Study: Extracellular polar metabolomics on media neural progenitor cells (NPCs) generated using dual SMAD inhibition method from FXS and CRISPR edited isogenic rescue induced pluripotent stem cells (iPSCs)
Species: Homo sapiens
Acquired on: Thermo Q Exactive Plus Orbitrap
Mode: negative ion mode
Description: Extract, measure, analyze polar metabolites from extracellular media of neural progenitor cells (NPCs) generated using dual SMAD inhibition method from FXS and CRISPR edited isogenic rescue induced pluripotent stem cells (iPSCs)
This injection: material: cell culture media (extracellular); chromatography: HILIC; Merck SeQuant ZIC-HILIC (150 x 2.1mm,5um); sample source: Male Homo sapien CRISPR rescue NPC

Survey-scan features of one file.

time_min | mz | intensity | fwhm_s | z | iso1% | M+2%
10.83 | 96.955 | 4.8e5 | 4 | - | - | -
10.83 | 96.948 | 1.3e5 | 4 | - | - | -
10.83 | 185.111 | 8.4e4 | 201 | - | - | -
10.83 | 168.066 | 7.4e4 | 22 | - | - | -
10.83 | 336.846 | 6.9e4 | 12 | - | - | -
10.85 | 96.962 | 4.4e5 | 13 | - | - | -
10.85 | 96.953 | 1.7e5 | 9 | - | - | -
10.85 | 97.963 | 1.3e5 | 10 | - | - | -
10.85 | 118.021 | 8.3e4 | 13 | - | - | -
10.85 | 130.035 | 7.5e4 | 91 | - | - | -
10.85 | 130.929 | 6.3e4 | 61 | - | - | -
10.88 | 196.923 | 6.6e5 | 9 | - | - | -
10.88 | 314.863 | 2.0e5 | 9 | 1 | 9 | 16
10.88 | 176.916 | 1.3e5 | 6 | - | - | -
10.88 | 434.814 | 9.4e4 | 8 | 1 | 26 | 35
10.88 | 152.917 | 8.3e4 | 16 | - | - | -
10.88 | 312.894 | 8.3e4 | 13 | - | - | -
10.88 | 238.891 | 8.2e4 | 14 | - | - | -
10.88 | 254.894 | 8.2e4 | 5 | - | - | -
10.88 | 157.030 | 6.7e4 | 14 | - | - | -
10.88 | 456.809 | 6.5e4 | 7 | - | - | -
10.88 | 91.039 | 6.4e4 | 6 | - | - | -
10.90 | 97.958 | 6.5e5 | 10 | - | - | -
10.90 | 98.963 | 6.2e5 | 12 | - | - | -
10.90 | 191.019 | 5.2e5 | 13 | 1 | 9 | -
10.90 | 156.926 | 2.5e5 | 10 | - | - | -
10.90 | 136.939 | 1.5e5 | 14 | - | - | -
10.90 | 196.931 | 1.3e5 | 7 | - | - | -
10.90 | 195.926 | 1.1e5 | 7 | - | - | -
10.90 | 236.883 | 1.0e5 | 6 | - | - | -
10.90 | 218.905 | 8.8e4 | 10 | - | - | -
10.90 | 103.998 | 8.7e4 | 9 | - | - | -
10.90 | 330.842 | 8.4e4 | 9 | - | - | -
10.90 | 352.959 | 7.5e4 | 9 | - | - | -
10.90 | 111.044 | 6.3e4 | 7 | - | - | -
10.90 | 81.033 | 6.3e4 | 12 | - | - | -
10.90 | 336.859 | 9.9e4 | 10 | - | - | -
10.92 | 118.941 | 3.2e5 | 17 | - | - | -
10.92 | 147.029 | 1.1e5 | 103 | - | - | -
10.92 | 218.944 | 9.7e4 | 10 | - | - | -
10.92 | 185.154 | 6.7e4 | 26 | - | - | -
10.92 | 150.055 | 6.4e4 | 32 | - | - | -
10.95 | 253.914 | 5.7e5 | 13 | 1 | 18 | 9
10.95 | 96.956 | 4.1e5 | 7 | - | - | -
10.95 | 96.990 | 1.5e5 | 6 | - | - | -
10.95 | 96.970 | 1.1e5 | 6 | - | - | -
10.95 | 271.925 | 1.1e5 | 12 | - | - | -
10.95 | 272.922 | 1.0e5 | 7 | - | - | -
10.95 | 254.911 | 5.6e5 | 13 | - | - | -
10.97 | 254.991 | 5.5e5 | 13 | 1 | 8 | -
10.97 | 330.892 | 5.2e5 | 6 | - | - | -
10.97 | 94.992 | 4.9e5 | 10 | - | - | -
10.97 | 332.969 | 1.9e5 | 13 | - | - | -
10.97 | 426.880 | 1.8e5 | 6 | 1 | 26 | -
10.97 | 94.975 | 1.5e5 | 9 | - | - | -
10.97 | 139.937 | 1.5e5 | 7 | - | - | -
10.97 | 94.971 | 8.1e4 | 9 | - | - | -
10.97 | 167.034 | 5.8e4 | 10 | - | - | -
11.00 | 297.153 | 3.7e5 | 17 | 1 | 18 | -
11.00 | 339.200 | 3.3e5 | 22 | 1 | 21 | 5
11.00 | 139.006 | 2.5e5 | 94 | - | - | -
11.00 | 248.080 | 1.6e5 | 6 | 2 | 25 | -
11.00 | 336.899 | 1.4e5 | 6 | 1 | 22 | 13
11.00 | 485.134 | 1.4e5 | 6 | 1 | 22 | -
11.00 | 109.941 | 1.0e5 | 13 | - | - | -
11.00 | 190.017 | 8.6e4 | 17 | - | - | -
11.00 | 440.133 | 7.1e4 | 6 | - | - | -
11.00 | 588.855 | 5.9e4 | 6 | 1 | 38 | -
11.00 | 258.921 | 5.9e4 | 64 | - | - | -
11.00 | 562.858 | 5.8e5 | 6 | 1 | 29 | 23
11.00 | 388.892 | 3.9e5 | 7 | 1 | 21 | 14
11.00 | 466.869 | 3.3e5 | 7 | 1 | 26 | 15
11.00 | 640.835 | 1.6e5 | 5 | 1 | 38 | 28
11.00 | 499.150 | 1.3e5 | 7 | 1 | 21 | 11
11.00 | 411.090 | 1.2e5 | 15 | 1 | 23 | -
11.00 | 474.843 | 1.0e5 | 4 | 1 | 35 | 21
11.00 | 396.865 | 8.7e4 | 5 | 1 | 29 | 22
11.00 | 622.824 | 6.2e4 | 9 | 1 | 50 | 31
11.02 | 237.091 | 2.0e5 | 126 | - | - | -
11.02 | 544.847 | 1.7e5 | 6 | 1 | 36 | 29
11.02 | 189.040 | 1.2e5 | 16 | - | - | -
11.02 | 203.057 | 1.1e5 | 13 | - | - | -
11.02 | 195.051 | 6.3e4 | 33 | - | - | -
11.04 | 210.931 | 3.0e5 | 81 | - | - | -
11.04 | 165.077 | 8.3e4 | 20 | - | - | -
11.04 | 176.082 | 7.2e4 | 12 | - | - | -
11.04 | 167.057 | 6.6e4 | 39 | - | - | -
11.04 | 91.039 | 6.4e4 | 62 | - | - | -
11.04 | 100.003 | 6.2e4 | 7 | - | - | -
11.05 | 286.912 | 3.4e5 | 81 | - | - | -
11.07 | 108.019 | 4.3e5 | 13 | - | - | -
11.07 | 150.030 | 1.5e5 | 14 | - | - | -
11.07 | 76.003 | 1.3e5 | 9 | - | - | -
11.07 | 138.030 | 1.2e5 | 14 | - | - | -
11.07 | 176.046 | 8.8e4 | 9 | - | - | -
11.07 | 191.093 | 8.7e4 | 7 | - | - | -
11.07 | 178.072 | 6.8e4 | 6 | - | - | -
11.07 | 170.081 | 6.3e4 | 80 | - | - | -
11.09 | 133.050 | 4.5e5 | 49 | 1 | 10 | -
11.09 | 78.965 | 2.9e5 | 19 | - | - | -
11.09 | 135.030 | 2.0e5 | 27 | - | - | -
11.09 | 158.046 | 1.8e5 | 12 | - | - | -
11.09 | 152.045 | 1.8e5 | 9 | - | - | -
11.09 | 210.078 | 1.7e5 | 13 | - | - | -
11.09 | 213.089 | 1.7e5 | 7 | - | - | -
11.09 | 133.059 | 1.5e5 | 10 | - | - | -
11.09 | 120.019 | 1.5e5 | 12 | - | - | -
11.09 | 134.071 | 1.4e5 | 23 | - | - | -
11.09 | 161.082 | 1.3e5 | 7 | - | - | -
11.09 | 191.057 | 1.3e5 | 6 | - | - | -
11.09 | 135.066 | 1.3e5 | 7 | - | - | -
11.09 | 132.019 | 1.3e5 | 20 | - | - | -
11.09 | 199.062 | 1.3e5 | 10 | - | - | -
11.09 | 94.003 | 1.2e5 | 13 | - | - | -
11.09 | 172.949 | 1.2e5 | 13 | - | - | -
11.09 | 142.040 | 1.2e5 | 6 | - | - | -
11.09 | 164.082 | 1.1e5 | 19 | - | - | -
11.09 | 146.054 | 1.1e5 | 10 | - | - | -
11.09 | 156.951 | 1.1e5 | 167 | - | - | -
11.09 | 98.035 | 1.0e5 | 7 | - | - | -
11.09 | 199.073 | 1.0e5 | 14 | - | - | -
11.09 | 176.057 | 9.8e4 | 10 | - | - | -
11.09 | 162.077 | 9.6e4 | 13 | - | - | -
11.09 | 94.040 | 9.4e4 | 7 | - | - | -
11.09 | 156.056 | 9.4e4 | 9 | - | - | -
11.09 | 110.043 | 9.2e4 | 22 | - | - | -
11.09 | 135.019 | 9.2e4 | 23 | - | - | -
11.09 | 149.035 | 9.1e4 | 6 | - | - | -
11.09 | 177.041 | 8.9e4 | 12 | - | - | -
11.09 | 118.003 | 8.7e4 | 10 | - | - | -
11.09 | 158.035 | 8.5e4 | 10 | - | - | -
11.09 | 151.061 | 8.5e4 | 12 | - | - | -
11.09 | 169.051 | 8.3e4 | 9 | - | - | -
11.09 | 104.024 | 8.0e4 | 6 | - | - | -
11.09 | 173.008 | 7.8e4 | 19 | - | - | -
11.09 | 162.030 | 7.6e4 | 14 | - | - | -
11.09 | 165.066 | 7.5e4 | 27 | - | - | -
11.09 | 172.051 | 7.1e4 | 12 | - | - | -
11.09 | 170.046 | 7.1e4 | 20 | - | - | -
11.09 | 84.019 | 6.7e4 | 6 | - | - | -
11.09 | 95.060 | 6.2e4 | 10 | - | - | -
11.09 | 136.935 | 6.1e4 | 17 | - | - | -
11.12 | 288.909 | 1.6e5 | 80 | - | - | -
11.12 | 134.959 | 1.3e5 | 85 | - | - | -
11.14 | 175.953 | 7.8e4 | 84 | - | - | -
11.14 | 148.014 | 6.6e4 | 7 | - | - | -
11.16 | 74.992 | 4.6e5 | 42 | - | - | -
11.16 | 172.965 | 1.1e5 | 7 | - | - | -
11.16 | 364.889 | 8.6e4 | 78 | - | - | -
11.16 | 157.013 | 8.2e4 | 56 | - | - | -
11.16 | 188.093 | 7.0e4 | 13 | - | - | -
11.16 | 117.045 | 6.4e4 | 6 | - | - | -
11.16 | 287.912 | 6.3e4 | 78 | - | - | -
11.19 | 130.086 | 5.5e5 | 10 | - | - | -
11.19 | 220.101 | 6.1e4 | 7 | - | - | -
11.21 | 94.976 | 1.9e5 | 12 | - | - | -
11.21 | 134.017 | 9.6e4 | 51 | - | - | -
11.21 | 153.055 | 8.0e4 | 68 | - | - | -
11.21 | 195.905 | 6.2e4 | 27 | - | - | -
11.24 | 103.998 | 6.9e4 | 17 | - | - | -
11.24 | 94.984 | 5.9e4 | 10 | - | - | -
11.26 | 94.976 | 1.5e5 | 13 | - | - | -
11.28 | 311.902 | 2.5e5 | 87 | 1 | 5 | -
11.28 | 294.888 | 2.0e5 | 88 | - | - | -
11.28 | 228.089 | 1.7e5 | 7 | - | - | -
11.28 | 312.899 | 1.6e5 | 86 | - | - | -
11.28 | 241.084 | 1.1e5 | 7 | - | - | -
11.28 | 204.088 | 9.6e4 | 26 | - | - | -
11.28 | 137.071 | 6.5e4 | 36 | - | - | -
11.31 | 370.869 | 2.8e5 | 86 | - | - | -
11.31 | 194.939 | 2.0e5 | 111 | - | - | -
11.31 | 172.949 | 1.2e5 | 7 | - | - | -
11.33 | 155.946 | 6.7e5 | 224 | - | - | -
11.33 | 152.045 | 1.2e5 | 7 | - | - | -
11.33 | 95.012 | 1.1e5 | 7 | - | - | -
11.33 | 203.093 | 9.0e4 | 20 | - | - | -
11.33 | 94.970 | 8.4e4 | 6 | - | - | -
11.33 | 98.035 | 7.1e4 | 7 | - | - | -
11.33 | 134.041 | 7.1e4 | 25 | - | - | -
11.36 | 74.992 | 4.6e5 | 9 | - | - | -
11.38 | 154.964 | 1.3e5 | 13 | - | - | -
11.38 | 172.949 | 1.2e5 | 9 | - | - | -
11.38 | 111.044 | 7.2e4 | 58 | - | - | -
11.38 | 134.042 | 6.0e4 | 20 | - | - | -
11.40 | 293.891 | 3.0e5 | 88 | - | - | -
11.40 | 252.930 | 8.1e4 | 74 | - | - | -
11.43 | 75.993 | 8.3e4 | 137 | - | - | -
11.43 | 154.050 | 6.4e4 | 43 | - | - | -
11.43 | 102.026 | 6.1e4 | 32 | - | - | -
11.43 | 164.034 | 6.1e4 | 12 | - | - | -
11.43 | 234.921 | 3.6e5 | 214 | - | - | -
11.45 | 233.924 | 5.8e5 | 203 | - | - | -
11.45 | 156.056 | 1.1e5 | 10 | - | - | -
11.45 | 164.082 | 8.6e4 | 13 | - | - | -
11.45 | 180.957 | 8.1e4 | 78 | - | - | -
11.45 | 165.077 | 7.6e4 | 10 | - | - | -
11.45 | 185.046 | 7.6e4 | 12 | - | - | -
11.45 | 217.072 | 6.8e4 | 7 | - | - | -
11.45 | 136.935 | 6.1e4 | 9 | - | - | -
11.48 | 172.949 | 1.3e5 | 13 | - | - | -
